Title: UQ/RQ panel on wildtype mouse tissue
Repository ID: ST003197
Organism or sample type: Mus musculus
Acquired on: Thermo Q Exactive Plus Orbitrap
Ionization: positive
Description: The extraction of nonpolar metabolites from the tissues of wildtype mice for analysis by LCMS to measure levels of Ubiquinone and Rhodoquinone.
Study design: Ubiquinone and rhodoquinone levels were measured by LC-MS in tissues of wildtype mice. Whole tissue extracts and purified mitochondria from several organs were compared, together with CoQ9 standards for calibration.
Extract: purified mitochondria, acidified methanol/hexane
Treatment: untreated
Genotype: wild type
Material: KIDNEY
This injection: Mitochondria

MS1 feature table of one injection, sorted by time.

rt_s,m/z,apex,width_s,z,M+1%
604,728.562,7.4e4,5,-,-
604,802.463,9.4e4,4,-,-
604,840.436,8.8e4,3,-,-
604,855.561,4.7e4,1,-,-
604,890.599,4.6e4,2,-,-
604,940.479,4.6e4,1,-,-
604,821.598,1.4e5,4,-,-
604,851.641,4.7e4,2,-,-
604,740.303,3.9e4,2,-,-
605,927.743,6.6e4,1,-,-
605,878.582,6.5e4,2,-,-
605,740.248,5.4e4,4,-,-
605,803.464,5.0e4,1,-,-
605,908.620,4.7e4,1,-,-
605,864.436,8.4e4,5,-,-
605,845.544,9.0e4,1,-,-
605,874.463,9.1e4,1,-,-
605,874.722,6.1e4,0,-,-
605,927.757,6.5e4,1,-,-
605,865.452,5.0e4,4,-,-
605,937.467,4.1e4,1,-,-
605,890.460,6.5e4,6,1,73
605,820.461,5.6e4,9,-,-
605,793.897,4.8e4,1,-,-
605,822.458,4.3e4,1,-,-
605,854.550,6.3e4,1,-,-
605,755.562,4.5e4,3,-,-
606,867.457,1.3e5,29,1,56
606,874.474,9.2e4,2,-,-
606,799.674,6.5e4,6,-,-
606,927.532,5.7e4,2,-,-
606,752.549,1.2e5,5,-,-
606,740.797,5.7e4,10,-,-
606,881.508,5.1e4,1,-,-
606,856.574,9.2e4,8,1,56
606,935.532,4.3e4,2,-,-
606,800.675,5.4e4,7,-,-
606,863.575,4.2e4,3,-,-
606,925.737,4.2e4,2,-,-
606,824.466,7.1e4,4,-,-
606,942.496,6.1e4,1,-,-
606,949.515,4.6e4,1,-,-
606,950.545,4.4e4,1,-,-
606,869.471,4.9e4,1,-,-
606,861.497,4.7e4,1,-,-
606,940.458,4.2e4,1,-,-
607,858.473,9.5e4,2,-,-
607,878.567,6.9e4,4,-,-
607,875.732,3.9e4,3,-,-
607,944.494,5.6e4,29,-,-
607,891.465,4.3e4,1,-,-
607,824.446,7.8e4,4,-,-
607,896.482,5.1e4,2,-,-
607,907.627,1.2e5,49,-,-
607,822.611,6.7e4,1,-,-
607,848.471,5.9e4,3,-,-
607,854.563,5.8e4,2,1,66
607,875.485,5.1e4,1,-,-
607,802.450,7.2e4,7,-,-
607,766.828,5.3e4,6,-,-
607,758.854,3.9e4,3,-,-
607,913.592,6.2e4,1,-,-
607,822.590,5.9e4,1,1,40
607,800.537,5.6e4,11,-,-
607,940.464,4.7e4,1,-,-
607,856.437,4.5e4,3,-,-
608,840.441,7.4e4,9,-,-
608,728.563,7.1e4,2,-,-
608,894.521,6.3e4,4,-,-
608,880.588,5.9e4,1,-,-
608,868.469,5.1e4,1,-,-
608,935.530,4.0e4,4,-,-
608,755.571,3.9e4,2,-,-
608,890.592,6.8e4,6,-,-
608,864.453,5.1e4,1,-,-
608,925.739,4.4e4,3,-,-
608,878.582,6.9e4,2,-,-
608,858.483,1.0e5,1,-,-
608,942.484,6.7e4,21,-,-
608,857.593,6.2e4,1,-,-
608,977.416,4.9e4,3,-,-
608,908.500,4.7e4,2,-,-
608,740.248,5.1e4,2,-,-
608,792.986,4.5e4,5,-,-
608,862.441,4.1e4,1,-,-
608,763.616,5.6e4,4,-,-
609,886.545,6.3e4,3,-,-
609,852.565,8.0e4,3,-,-
609,945.491,4.0e4,2,-,-
609,884.507,1.2e5,1,-,-
609,943.490,6.6e4,3,-,-
609,896.494,5.5e4,7,-,-
609,822.459,5.4e4,4,-,-
609,868.472,5.2e4,1,-,-
609,865.452,4.5e4,2,-,-
609,927.533,4.1e4,2,-,-
609,822.609,6.9e4,1,-,-
609,875.470,5.5e4,1,-,-
609,841.448,4.7e4,9,-,-
609,890.469,4.3e4,1,-,-
609,849.457,4.2e4,1,-,-
609,874.719,8.1e4,6,-,-
609,792.986,4.9e4,1,-,-
610,940.466,4.9e4,2,-,-
610,690.506,6.8e4,30,-,-
610,975.417,4.3e4,6,-,-
610,897.490,4.2e4,1,-,-
610,851.490,7.2e4,7,-,-
610,927.518,4.6e4,1,-,-
610,965.490,4.5e4,4,1,94
610,766.829,5.0e4,3,-,-
610,890.455,4.3e4,1,-,-
610,728.560,7.5e4,26,-,-
611,763.484,1.2e5,1,-,-
611,824.469,6.6e4,1,-,-
611,822.457,4.4e4,3,-,-
611,853.561,5.3e4,3,-,-
611,688.198,4.3e4,9,-,-
611,763.505,1.2e5,11,-,-
611,793.897,5.5e4,2,-,-
611,875.489,5.1e4,3,-,-
611,822.609,7.5e4,1,-,-
611,897.495,4.4e4,2,-,-
611,831.559,1.2e5,10,-,-
611,903.588,8.1e4,9,-,-
611,854.559,5.0e4,2,-,-
612,858.590,7.3e4,2,-,-
612,823.452,4.2e4,4,-,-
612,858.482,9.8e4,2,-,-
612,966.484,4.3e4,1,-,-
612,863.571,4.4e4,2,-,-
612,856.602,9.9e4,4,-,-
612,868.473,5.1e4,5,-,-
612,799.674,8.5e4,9,1,61
612,880.611,8.2e4,12,-,-
612,701.563,4.2e4,11,-,-
612,792.988,4.1e4,2,-,-
613,740.248,4.5e4,1,-,-
613,774.430,4.4e4,2,-,-
613,734.300,4.0e4,12,-,-
613,633.525,1.1e5,34,-,-
613,822.611,7.7e4,1,-,-
613,771.518,7.0e4,1,-,-
613,851.494,6.5e4,5,-,-
613,878.583,6.2e4,1,-,-
613,908.504,5.2e4,5,-,-
613,848.466,4.9e4,3,-,-
613,875.499,4.5e4,1,-,-
613,894.525,7.1e4,8,-,-
613,890.613,6.9e4,2,-,-
613,758.345,3.9e4,6,-,-
613,858.603,5.6e4,1,-,-
613,927.526,4.9e4,5,-,-
613,927.762,7.3e4,1,-,-
614,913.567,5.7e4,20,-,-
614,823.458,3.9e4,1,-,-
614,792.986,3.9e4,1,-,-
614,874.470,8.4e4,11,-,-
614,927.752,8.1e4,6,-,-
614,824.466,6.0e4,8,-,-
614,844.537,5.3e4,2,-,-
614,748.422,4.9e4,1,-,-
614,869.474,4.6e4,2,-,-
614,886.548,6.6e4,6,-,-
614,826.548,5.3e4,1,-,-
614,822.611,8.8e4,3,-,-
614,880.600,7.1e4,1,-,-
614,792.198,5.3e4,4,-,-
614,926.564,4.8e4,2,-,-
614,846.551,4.0e4,1,-,-
614,965.488,4.0e4,3,-,-
614,848.470,5.5e4,5,1,63
615,793.897,6.4e4,2,-,-
615,858.603,5.1e4,1,-,-
615,856.576,7.9e4,2,-,-
615,875.488,4.9e4,3,-,-
615,826.557,4.6e4,2,-,-
615,770.497,1.6e5,3,-,-
615,799.676,6.8e4,1,-,-
615,875.733,4.2e4,6,-,-
615,634.527,5.6e4,12,-,-
615,792.897,1.3e5,10,-,-
615,822.593,5.9e4,1,-,-
616,705.582,1.4e5,67,-,-
616,854.561,6.9e4,4,-,-
616,895.517,5.1e4,15,-,-
616,734.300,4.0e4,2,-,-
616,884.525,1.0e5,1,-,-
616,926.564,4.0e4,1,-,-
616,799.672,7.4e4,4,-,-
616,858.602,4.4e4,1,-,-
616,925.739,4.4e4,8,-,-
616,950.760,4.0e4,3,-,-
617,863.570,4.2e4,3,-,-
617,822.453,5.4e4,5,-,-
617,803.035,4.0e4,1,-,-
617,908.506,4.3e4,1,-,-
617,864.446,5.4e4,3,-,-
617,773.534,7.7e4,1,-,-
618,822.594,6.2e4,1,-,-
